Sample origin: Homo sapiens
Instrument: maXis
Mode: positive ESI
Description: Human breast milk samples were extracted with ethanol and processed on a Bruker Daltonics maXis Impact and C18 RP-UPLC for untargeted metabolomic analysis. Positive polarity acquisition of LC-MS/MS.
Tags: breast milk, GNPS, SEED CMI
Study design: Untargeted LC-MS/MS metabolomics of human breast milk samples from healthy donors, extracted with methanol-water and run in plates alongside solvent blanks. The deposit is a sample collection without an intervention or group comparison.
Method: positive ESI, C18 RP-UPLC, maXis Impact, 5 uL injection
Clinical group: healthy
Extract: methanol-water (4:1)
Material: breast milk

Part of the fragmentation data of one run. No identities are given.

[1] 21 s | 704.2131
++++, > 60 % at m/z 365.1051.
+++, 25–60 % at m/z 362.0963.
++, 5–25 % at m/z 366.1091 / 325.1115 / 163.0595.

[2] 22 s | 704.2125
++++, > 60 % at m/z 365.1047.
+++, 25–60 % at m/z 362.0961.
++, 5–25 % at m/z 366.1079 / 353.0921 / 163.0596.
+, ≤ 5 % at m/z 325.1125 / 145.0494.

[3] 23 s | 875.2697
++++, > 60 % at m/z 362.0962.
++, 5–25 % at m/z 533.6548 / 533.1522 / 363.0987.

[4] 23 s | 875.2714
++++, > 60 % at m/z 362.0958.
++, 5–25 % at m/z 533.6552 / 533.1561 / 363.0974.
+, ≤ 5 % at m/z 353.0897.

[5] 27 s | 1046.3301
++++, > 60 % at m/z 362.0962.
+++, 25–60 % at m/z 533.1536.
++, 5–25 % at m/z 534.1581 / 533.6565 / 365.1059 / 363.0996.

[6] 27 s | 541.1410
++++, > 60 % at m/z 277.0010.
+++, 25–60 % at m/z 397.0461.
++, 5–25 % at m/z 469.0633 / 398.0412 / 379.0338 / 371.0828 / 365.1197 / 352.0670 / 338.0278 / 337.0225 / 319.0237 / 307.0146 / 288.9954 / 279.0065 / 278.0038 / 276.0038 / 271.0459 / 258.9887 / 252.9925 / 234.9910 / 216.9774 / 145.0479.

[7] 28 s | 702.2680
++++, > 60 % at m/z 362.0964.
+++, 25–60 % at m/z 163.0593.
++, 5–25 % at m/z 365.1057 / 363.0987 / 353.0909 / 325.1118 / 281.0686 / 272.0653 / 263.0597 / 145.0499.
+, ≤ 5 % at m/z 343.1230.

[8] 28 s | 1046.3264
++++, > 60 % at m/z 362.0966.
+++, 25–60 % at m/z 533.1524.
++, 5–25 % at m/z 534.1569 / 533.6555 / 365.1024.
+, ≤ 5 % at m/z 363.1006 / 325.1125.

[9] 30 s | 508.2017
++++, > 60 % at m/z 166.0864 / 120.0808.
++, 5–25 % at m/z 365.1010 / 167.0898 / 149.0568 / 145.0503 / 121.0826.
+, ≤ 5 % at m/z 277.0017 / 263.0597.

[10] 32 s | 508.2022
++++, > 60 % at m/z 166.0867 / 120.0812.
+++, 25–60 % at m/z 365.1006.
++, 5–25 % at m/z 355.6517 / 321.0486 / 318.9792 / 272.0750 / 238.9918 / 204.0837 / 167.0887 / 150.0656 / 131.0477.
+, ≤ 5 % at m/z 281.0655 / 273.0752 / 191.0401 / 182.0439 / 163.0236.

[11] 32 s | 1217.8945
++++, > 60 % at m/z 533.1536 / 362.0960.
+++, 25–60 % at m/z 533.6574.
++, 5–25 % at m/z 876.3023 / 704.7098 / 704.2145 / 534.1500 / 365.1040 / 364.0938 / 363.0976 / 360.1472 / 325.1143 / 204.0846 / 163.0589.
+, ≤ 5 % at m/z 353.0937.

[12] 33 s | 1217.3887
++++, > 60 % at m/z 533.1534 / 362.0959.
+++, 25–60 % at m/z 533.6584.
++, 5–25 % at m/z 704.2000 / 534.1564 / 365.1035 / 363.0989.
+, ≤ 5 % at m/z 704.7186.

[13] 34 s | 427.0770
++++, > 60 % at m/z 279.0374.
+++, 25–60 % at m/z 261.0302 / 170.9964.
++, 5–25 % at m/z 397.0385 / 344.0841 / 321.0514 / 280.0399 / 237.0204 / 213.0068 / 207.0132 / 203.0251 / 201.0056 / 195.0208 / 194.9863 / 185.0105 / 182.9958 / 179.0043 / 177.0038 / 158.9984 / 153.0066 / 124.9930 / 98.9775.

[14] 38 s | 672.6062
++++, > 60 % at m/z 362.0949 / 353.0938.
+++, 25–60 % at m/z 272.0640 / 263.0611 / 200.0466 / 191.0404.
++, 5–25 % at m/z 483.0957 / 393.0600 / 372.9940 / 365.1074 / 363.0936 / 363.0557 / 354.0890 / 344.0834 / 332.0852 / 331.0506 / 321.0409 / 281.0746 / 279.0383 / 261.0263 / 182.0318 / 145.0500.

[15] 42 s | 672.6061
++++, > 60 % at m/z 362.0977.
+++, 25–60 % at m/z 353.0909 / 263.0547 / 191.0360.
++, 5–25 % at m/z 622.0266 / 479.0490 / 381.0696 / 365.1136 / 363.1006 / 360.3484 / 344.0759 / 332.0865 / 323.0817 / 321.0465 / 281.0718 / 279.0369 / 272.0600 / 261.0252 / 257.0237 / 200.0472 / 179.0396 / 161.0247.

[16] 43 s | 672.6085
++++, > 60 % at m/z 362.0943.
+++, 25–60 % at m/z 263.0594.
++, 5–25 % at m/z 622.0281 / 423.0702 / 385.9704 / 381.0673 / 380.9712 / 365.1014 / 353.0926 / 337.1123 / 333.0379 / 321.0451 / 293.0701 / 281.0818 / 279.0389 / 272.0648 / 261.0309 / 225.0321 / 200.0434 / 191.0393 / 168.9816 / 149.0594.

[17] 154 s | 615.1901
++++, > 60 % at m/z 337.1039.
++, 5–25 % at m/z 338.1100 / 301.0713.

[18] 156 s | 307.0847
++++, > 60 % at m/z 307.0835 / 241.1060.
+++, 25–60 % at m/z 213.1138 / 204.0420 / 184.0056 / 136.0373 / 124.0873.
++, 5–25 % at m/z 242.1103 / 214.0973 / 186.0353 / 148.0479 / 131.0908 / 127.0680 / 123.0760 / 122.0724 / 120.0504 / 108.0434 / 96.0672 / 95.0602 / 92.0521.
+, ≤ 5 % at m/z 279.0836 / 138.0542.

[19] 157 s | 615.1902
++++, > 60 % at m/z 337.1031.
+++, 25–60 % at m/z 301.0731.
++, 5–25 % at m/z 338.1053 / 302.0731.
+, ≤ 5 % at m/z 544.3672 / 323.0560 / 140.0699.

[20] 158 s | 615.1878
++++, > 60 % at m/z 337.1034.
++, 5–25 % at m/z 594.0145 / 512.7505 / 510.7274 / 464.0192 / 429.8759 / 410.9770 / 394.9297 / 385.1924 / 382.0124 / 381.2312 / 369.2306 / 348.9525 / 345.9995 / 339.9163 / 339.1058 / 338.1049 / 331.0352 / 301.0795 / 265.1605 / 169.0396 / 105.0305.

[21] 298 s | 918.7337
++++, > 60 % at m/z 226.1170 / 183.1481.
+++, 25–60 % at m/z 211.1429.
++, 5–25 % at m/z 625.3731 / 624.3776 / 566.3246 / 511.2863 / 507.2296 / 453.2437 / 436.2487 / 367.2363 / 354.1787 / 325.1881 / 323.1723 / 227.1204 / 226.1532 / 209.0910 / 198.1227 / 169.1362 / 129.1012 / 120.0805 / 115.0838.

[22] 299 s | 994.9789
++++, > 60 % at m/z 226.1201 / 211.1455 / 183.1493.
+++, 25–60 % at m/z 354.1739 / 323.1707 / 217.1336 / 198.1195.
++, 5–25 % at m/z 698.3416 / 624.3758 / 578.3219 / 566.3422 / 507.2201 / 467.2615 / 453.2379 / 436.2494 / 340.1633 / 339.2414 / 339.2055 / 309.1552 / 212.1461 / 197.1315 / 110.0732.

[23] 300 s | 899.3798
++++, > 60 % at m/z 226.1167.
+++, 25–60 % at m/z 453.2419 / 211.1442 / 183.1491 / 110.0715.
++, 5–25 % at m/z 697.3802 / 624.3646 / 598.2946 / 511.2854 / 470.2470 / 436.2495 / 340.1598 / 339.2010 / 327.1673 / 325.1839 / 323.1715 / 308.1674 / 245.1291 / 226.1563 / 198.1241 / 129.1004 / 115.0885.

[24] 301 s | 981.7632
++++, > 60 % at m/z 226.1184.
+++, 25–60 % at m/z 211.1433 / 183.1491 / 110.0726.
++, 5–25 % at m/z 863.4872 / 624.3755 / 598.3081 / 508.2241 / 470.2429 / 448.2332 / 436.2466 / 410.2389 / 354.1784 / 334.1796 / 323.1728 / 227.1198 / 226.1539 / 198.1230 / 197.1289 / 169.1294 / 159.0884 / 115.0863.

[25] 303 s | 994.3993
++++, > 60 % at m/z 226.1180.
+++, 25–60 % at m/z 354.1764 / 211.1435 / 183.1494.
++, 5–25 % at m/z 905.4797 / 716.3533 / 624.3693 / 598.3188 / 552.3151 / 507.2196 / 470.2414 / 459.2361 / 436.2569 / 327.1628 / 323.1697 / 309.1537 / 282.1819 / 245.1280 / 198.1221 / 169.0974 / 115.0871 / 110.0714.

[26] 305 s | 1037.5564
++++, > 60 % at m/z 226.1178.
+++, 25–60 % at m/z 211.1431.
++, 5–25 % at m/z 922.4734 / 662.4236 / 465.2104 / 453.2388 / 438.2249 / 436.2530 / 425.2562 / 367.2344 / 354.1790 / 340.1607 / 323.1723 / 282.1817 / 268.1659 / 226.1545 / 198.1224 / 197.1264 / 183.1501 / 169.1327 / 136.0753 / 115.0864.

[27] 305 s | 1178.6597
++++, > 60 % at m/z 341.1850 / 226.1188.
+++, 25–60 % at m/z 1059.6007 / 436.2585 / 342.1837 / 211.1444 / 183.1483.
++, 5–25 % at m/z 1060.6326 / 946.5693 / 905.4908 / 891.9783 / 697.3677 / 624.3810 / 598.3010 / 470.2387 / 323.1721 / 282.1800 / 257.1290 / 228.1385 / 212.1497 / 199.1099 / 181.1063.

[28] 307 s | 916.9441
++++, > 60 % at m/z 226.1185.
+++, 25–60 % at m/z 323.1711 / 211.1428 / 198.1235 / 183.1482.
++, 5–25 % at m/z 862.4725 / 697.3688 / 640.3796 / 624.3671 / 574.8308 / 511.2842 / 444.2374 / 436.2429 / 354.1784 / 325.1858 / 245.1280 / 227.1226 / 226.1534 / 197.1281 / 181.0954 / 115.0877 / 110.0723.

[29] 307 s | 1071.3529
++++, > 60 % at m/z 226.1181.
+++, 25–60 % at m/z 598.3020 / 511.2862 / 436.2563 / 323.1706 / 211.1425 / 183.1493.
++, 5–25 % at m/z 946.5299 / 862.4803 / 753.4393 / 697.3738 / 640.8812 / 640.3787 / 624.3715 / 507.2262 / 470.2460 / 388.1604 / 339.2026 / 327.1644 / 242.1487 / 226.1568 / 115.0877.

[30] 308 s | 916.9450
++++, > 60 % at m/z 226.1180.
+++, 25–60 % at m/z 640.3724 / 354.1779 / 323.1696 / 211.1446 / 183.1481.
++, 5–25 % at m/z 862.4784 / 753.4363 / 697.3631 / 604.3307 / 584.3422 / 511.2859 / 507.2272 / 470.2392 / 436.2488 / 396.2221 / 309.1595 / 280.1603 / 245.1282 / 230.1133 / 198.1261 / 129.1017.

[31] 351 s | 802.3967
++++, > 60 % at m/z 337.2730.
+++, 25–60 % at m/z 338.2786 / 220.0369.
++, 5–25 % at m/z 556.3002 / 437.1935 / 339.2759 / 250.0446.
+, ≤ 5 % at m/z 268.0583 / 188.0928 / 184.0701.

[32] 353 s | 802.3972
++++, > 60 % at m/z 337.2716.
+++, 25–60 % at m/z 220.0377.
++, 5–25 % at m/z 556.2968 / 350.1407 / 338.2764 / 250.0522.
+, ≤ 5 % at m/z 557.3040 / 339.2794 / 268.0554 / 184.0753 / 167.1394.

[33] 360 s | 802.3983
++++, > 60 % at m/z 556.3042 / 337.2733.
++, 5–25 % at m/z 604.3256 / 586.3119 / 568.3098 / 558.3067 / 557.3062 / 539.2976 / 538.2986 / 338.2751 / 294.0708 / 220.0351 / 188.0918 / 170.0811 / 152.0689 / 122.0592.
+, ≤ 5 % at m/z 587.3232 / 140.0656.

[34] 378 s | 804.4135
++++, > 60 % at m/z 558.3190 / 339.2889.
+++, 25–60 % at m/z 559.3267 / 540.3029.
++, 5–25 % at m/z 786.3892 / 644.0042 / 639.0737 / 606.3531 / 589.3336 / 588.3243 / 541.3001 / 450.0334 / 420.8644 / 367.1433 / 340.2914 / 333.1385 / 294.0686 / 220.0339 / 184.0731 / 152.0702 / 140.0689 / 122.0620.

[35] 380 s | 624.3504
++++, > 60 % at m/z 622.0287.
++, 5–25 % at m/z 558.0171 / 540.0056.
+, ≤ 5 % at m/z 477.9890.

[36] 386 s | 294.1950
++++, > 60 % at m/z 275.1517.
+++, 25–60 % at m/z 257.1435 / 167.0230 / 149.0116 / 131.0029.
++, 5–25 % at m/z 276.1544 / 258.1441 / 257.2134 / 240.1348 / 239.1315 / 223.0457 / 219.1725 / 103.0234 / 100.9913 / 98.9766.
+, ≤ 5 % at m/z 203.1452 / 188.9292 / 93.0693.

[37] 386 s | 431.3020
++++, > 60 % at m/z 349.1874 / 331.1785 / 275.1519 / 223.0480 / 167.0219.
+++, 25–60 % at m/z 294.1917 / 293.1632 / 257.1407 / 239.1317 / 203.1127 / 149.0120 / 112.0280.
++, 5–25 % at m/z 350.1942 / 332.1815 / 313.1671 / 294.6967 / 276.1568 / 257.2108 / 212.1117 / 183.1734 / 131.0022 / 95.0845.

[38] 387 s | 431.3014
++++, > 60 % at m/z 349.1887 / 331.1776 / 275.1523 / 223.0490.
+++, 25–60 % at m/z 294.1944 / 293.1635 / 257.1413 / 203.1101 / 167.0216 / 149.0121 / 131.0008.
++, 5–25 % at m/z 350.1909 / 332.1781 / 294.7014 / 276.1522 / 258.1428 / 257.2098 / 239.1303 / 185.0337 / 183.1757 / 112.0275 / 95.0850.

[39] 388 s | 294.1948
++++, > 60 % at m/z 275.1522.
+++, 25–60 % at m/z 257.1419 / 239.1302 / 167.0226 / 149.0137 / 131.0018.
++, 5–25 % at m/z 276.1582 / 258.1437 / 223.0470 / 217.9453 / 185.0328 / 176.9366 / 175.1072 / 165.0042 / 132.0059 / 112.9907 / 112.0295 / 109.1003 / 98.9724.
+, ≤ 5 % at m/z 224.9707 / 119.0057 / 110.1059.

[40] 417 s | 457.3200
++++, > 60 % at m/z 275.1523.
+++, 25–60 % at m/z 293.1630 / 257.1422.
++, 5–25 % at m/z 311.1746 / 294.1667 / 276.1548 / 239.1306.

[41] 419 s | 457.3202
++++, > 60 % at m/z 275.1534.
+++, 25–60 % at m/z 293.1618 / 257.1419.
++, 5–25 % at m/z 294.1738 / 277.1559 / 276.1584 / 275.2164 / 239.1282.
+, ≤ 5 % at m/z 350.9822 / 322.9847 / 153.0009 / 123.0092.

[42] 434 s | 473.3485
++++, > 60 % at m/z 303.1833 / 223.0466.
+++, 25–60 % at m/z 377.2219 / 359.2093 / 285.1730 / 217.1270 / 167.0224.
++, 5–25 % at m/z 473.3435 / 360.2171 / 331.2352 / 322.7287 / 322.2241 / 321.1921 / 304.1829 / 285.2384 / 267.1590 / 241.0654 / 226.1298 / 211.2029 / 149.0136 / 131.0030 / 112.0298.

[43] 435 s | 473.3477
++++, > 60 % at m/z 473.3420.
+++, 25–60 % at m/z 303.1842.
++, 5–25 % at m/z 377.2213 / 368.3312 / 361.2321 / 359.2103 / 341.2005 / 339.2052 / 322.2379 / 307.1664 / 286.1754 / 285.1733 / 229.9881 / 228.9563 / 223.0535 / 217.2044 / 201.9939 / 189.1106 / 171.0160 / 159.0871 / 149.0074 / 109.1032.

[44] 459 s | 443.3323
++++, > 60 % at m/z 443.3336.
++, 5–25 % at m/z 341.1778 / 335.1683 / 334.1674 / 333.1661 / 182.9507.
+, ≤ 5 % at m/z 399.0074 / 357.2192 / 353.1784 / 340.0875 / 309.0728 / 270.9779 / 216.9838 / 209.0839 / 203.0791 / 187.9835 / 181.9421 / 159.0378 / 154.9598 / 149.0129 / 109.1002 / 105.0315.

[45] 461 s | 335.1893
++++, > 60 % at m/z 335.1884 / 317.1800.
++, 5–25 % at m/z 333.1501 / 318.1805 / 297.1325 / 281.0906 / 280.0915 / 245.1048 / 227.0576 / 215.0147 / 191.0127 / 189.0052 / 179.0167 / 178.9817 / 174.9902 / 171.0285 / 157.0139 / 155.9861 / 153.9949 / 140.9851 / 130.9995 / 128.9896.

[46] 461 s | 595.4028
++++, > 60 % at m/z 335.1895 / 317.1781.
++, 5–25 % at m/z 336.1930 / 318.1831.

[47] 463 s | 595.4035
++++, > 60 % at m/z 335.1897 / 317.1786.
++, 5–25 % at m/z 336.1914 / 318.1814.

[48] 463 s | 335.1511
++++, > 60 % at m/z 317.1830.
+++, 25–60 % at m/z 333.1463 / 174.9916 / 140.9835.
++, 5–25 % at m/z 318.1826 / 255.0714 / 227.0495 / 203.0233 / 201.0047 / 191.0068 / 189.0029 / 179.0266 / 170.9953 / 168.8729 / 167.0002 / 157.0141 / 156.9788 / 154.9686 / 153.9912 / 146.9973 / 142.9801 / 122.9787.

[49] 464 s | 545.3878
++++, > 60 % at m/z 335.1888 / 317.1784.
++, 5–25 % at m/z 353.2111 / 337.1924 / 336.1946 / 318.1824.

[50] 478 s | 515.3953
++++, > 60 % at m/z 331.2130 / 231.1420.
+++, 25–60 % at m/z 405.2577 / 350.2574 / 313.2018 / 223.0506 / 167.0215 / 112.0287.
++, 5–25 % at m/z 406.2622 / 388.2318 / 387.2440 / 353.2592 / 350.7754 / 349.2346 / 337.1110 / 295.1906 / 267.0188 / 239.2370 / 224.0492 / 175.0168 / 131.0045 / 95.0899.

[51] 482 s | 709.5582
++++, > 60 % at m/z 379.2816 / 353.2632.
+++, 25–60 % at m/z 184.0748.
++, 5–25 % at m/z 622.0098 / 382.2459 / 380.2802 / 361.2076 / 355.2663 / 354.2660 / 313.2724 / 259.0721 / 201.0241 / 185.0789 / 126.0078 / 102.0641.
+, ≤ 5 % at m/z 411.2125 / 410.7369 / 380.3178 / 380.1681 / 353.3632 / 268.8954 / 156.9890.

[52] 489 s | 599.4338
++++, > 60 % at m/z 337.2043.
+++, 25–60 % at m/z 355.2162 / 319.1938.
++, 5–25 % at m/z 356.2260 / 339.2232 / 338.2115 / 320.1955.

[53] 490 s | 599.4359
++++, > 60 % at m/z 337.2032.
++, 5–25 % at m/z 356.2246 / 355.2160 / 338.2078 / 319.1905.
+, ≤ 5 % at m/z 339.2070 / 320.1956.

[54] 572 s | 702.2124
++++, > 60 % at m/z 359.0276 / 355.0700 / 299.0624 / 184.0729.
+++, 25–60 % at m/z 356.0734 / 285.0092 / 225.0406 / 223.0631.
++, 5–25 % at m/z 445.1172 / 429.0888 / 373.0878 / 371.1011 / 357.0673 / 341.0182 / 339.2861 / 301.0581 / 300.0615 / 281.0504 / 268.9743 / 266.9985 / 224.0626 / 167.0515.

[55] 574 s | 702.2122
++++, > 60 % at m/z 359.0269 / 355.0696 / 184.0736.
+++, 25–60 % at m/z 299.0587 / 285.0101 / 223.0658.
++, 5–25 % at m/z 431.0977 / 429.0866 / 373.0826 / 371.1003 / 360.0293 / 357.0705 / 356.0709 / 341.0162 / 340.2937 / 339.2905 / 303.0226 / 297.0841 / 281.0508 / 239.0950 / 225.0440 / 224.0669.

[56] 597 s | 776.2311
++++, > 60 % at m/z 355.0696 / 299.0624.
+++, 25–60 % at m/z 371.1022 / 359.0291 / 356.0705 / 285.0102 / 281.0534 / 223.0635.
++, 5–25 % at m/z 445.1212 / 430.0940 / 429.0883 / 387.2845 / 373.0975 / 372.1019 / 360.0293 / 357.0694 / 341.0210 / 303.0223 / 300.0574 / 282.0518 / 225.0403 / 167.0544.

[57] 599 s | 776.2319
++++, > 60 % at m/z 355.0688.
+++, 25–60 % at m/z 371.1035 / 359.0248 / 356.0707 / 299.0615 / 223.0633.
++, 5–25 % at m/z 431.0882 / 429.0893 / 373.0821 / 372.1065 / 360.0319 / 357.0659 / 341.0136 / 301.0561 / 300.0598 / 285.0069 / 281.0491 / 267.0025 / 227.0466 / 227.0264 / 225.0452 / 167.0532.

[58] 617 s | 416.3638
++++, > 60 % at m/z 151.0745.
+++, 25–60 % at m/z 191.1101 / 150.0682.
++, 5–25 % at m/z 416.3641 / 192.1088 / 177.0930 / 152.0794.
+, ≤ 5 % at m/z 151.1468 / 135.0781.

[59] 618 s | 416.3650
++++, > 60 % at m/z 151.0752.
+++, 25–60 % at m/z 416.3671.
++, 5–25 % at m/z 191.1090 / 152.0802 / 151.1574 / 150.0670 / 122.0756.
+, ≤ 5 % at m/z 356.1328 / 153.0887.
